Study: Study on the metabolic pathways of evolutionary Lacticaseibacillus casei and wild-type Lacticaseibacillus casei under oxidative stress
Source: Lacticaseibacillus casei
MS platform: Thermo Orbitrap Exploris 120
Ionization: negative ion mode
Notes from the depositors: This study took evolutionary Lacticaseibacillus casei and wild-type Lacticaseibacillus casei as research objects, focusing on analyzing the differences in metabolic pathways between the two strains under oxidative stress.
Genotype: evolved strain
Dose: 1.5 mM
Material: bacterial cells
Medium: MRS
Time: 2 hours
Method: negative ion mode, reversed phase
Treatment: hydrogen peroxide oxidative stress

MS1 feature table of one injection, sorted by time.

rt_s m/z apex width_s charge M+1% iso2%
40 180.034 3.7e6 2 - - -
40 213.017 3.5e6 3 - - -
40 118.999 3.1e6 3 - - -
40 381.084 2.9e6 3 - - -
40 242.052 2.8e6 6 - - -
40 247.094 2.6e6 2 - - -
40 159.965 2.6e6 2 - - -
40 754.998 2.6e6 2 - - -
40 608.836 2.4e6 1 - - -
40 309.064 2.2e6 2 - - -
40 122.976 1.9e6 2 - - -
40 261.073 1.8e6 3 - - -
40 184.986 1.7e6 4 - - -
40 497.044 1.6e6 2 - - -
40 575.019 1.6e6 2 - - -
40 630.817 1.6e6 2 - - -
40 268.983 1.3e6 4 - - -
40 253.014 1.2e6 3 - - -
40 247.058 1.1e6 4 - - -
40 272.849 1.0e6 1 - - -
40 852.977 1.0e6 1 - - -
40 137.987 9.4e5 3 - - -
40 291.003 8.7e5 2 - - -
40 155.002 7.5e5 2 - - -
40 523.096 7.2e5 1 - - -
40 316.910 6.1e5 2 - - -
40 340.091 5.9e5 2 - - -
40 337.058 2.9e6 2 - - -
40 138.971 2.8e6 3 - - -
40 346.045 1.5e6 4 - - -
40 395.063 1.3e6 1 - - -
40 321.063 1.2e6 3 - - -
40 265.014 1.2e6 3 - - -
40 450.839 1.1e6 2 - - -
40 152.986 1.1e6 2 - - -
40 379.068 8.8e5 2 - - -
40 196.933 8.2e5 1 - - -
40 187.019 7.3e5 2 - - -
40 314.917 6.9e5 2 - - -
40 496.087 6.4e5 2 - - -
40 192.958 5.8e5 2 - - -
40 413.109 3.1e6 2 - - -
40 96.974 2.9e6 4 - - -
40 323.079 2.4e6 2 - - -
40 434.865 2.3e6 2 - - -
40 257.811 1.8e6 2 - - -
40 275.089 1.8e6 3 - - -
40 259.808 1.0e6 2 - - -
40 197.022 1.0e6 3 - - -
40 344.086 9.9e5 3 - - -
40 279.053 9.2e5 1 - - -
40 359.050 9.2e5 2 - - -
40 168.981 7.8e5 2 - - -
40 360.034 7.5e5 2 - - -
40 269.045 6.5e5 1 - - -
40 374.098 4.9e5 1 - - -
41 354.107 3.5e6 1 - - -
41 154.928 2.9e6 2 - - -
41 314.896 2.7e6 2 - - -
41 195.811 2.7e6 2 - - -
41 285.083 2.7e6 2 - - -
41 256.130 2.4e6 2 - - -
41 247.022 2.3e6 2 - - -
41 336.888 1.8e6 3 - - -
41 351.073 1.7e6 3 - - -
41 363.072 1.6e6 1 - - -
41 199.805 1.4e6 1 - - -
41 264.072 1.3e6 2 - - -
41 511.085 1.3e6 1 - - -
41 256.059 1.1e6 2 - - -
41 366.109 1.1e6 3 - - -
41 550.061 9.9e5 1 - - -
41 415.124 9.3e5 1 - - -
41 182.997 8.5e5 3 - - -
41 262.057 8.4e5 2 - - -
41 337.095 7.9e5 1 - - -
41 267.029 7.4e5 2 - - -
41 191.056 7.4e5 3 - - -
41 325.045 6.7e5 1 - - -
41 274.887 6.6e5 1 - - -
41 121.030 6.5e5 10 - - -
41 284.999 6.3e5 1 - - -
41 230.991 5.6e5 1 - - -
41 202.996 3.7e6 1 - - -
41 174.077 2.6e6 2 - - -
41 315.131 2.5e6 2 - - -
41 265.094 2.5e6 2 - - -
41 306.050 1.5e6 1 - - -
41 232.893 1.5e6 2 - - -
41 350.050 1.4e6 3 - - -
41 293.069 1.3e6 1 - - -
41 117.019 1.3e6 8 - - -
41 224.024 1.2e6 2 - - -
41 92.928 1.2e6 2 - - -
41 312.060 9.0e5 1 - - -
41 272.054 8.8e5 2 - - -
41 201.099 8.8e5 1 - - -
41 73.029 7.3e5 7 - - -
41 170.902 7.2e5 2 - - -
41 402.092 6.6e5 1 - - -
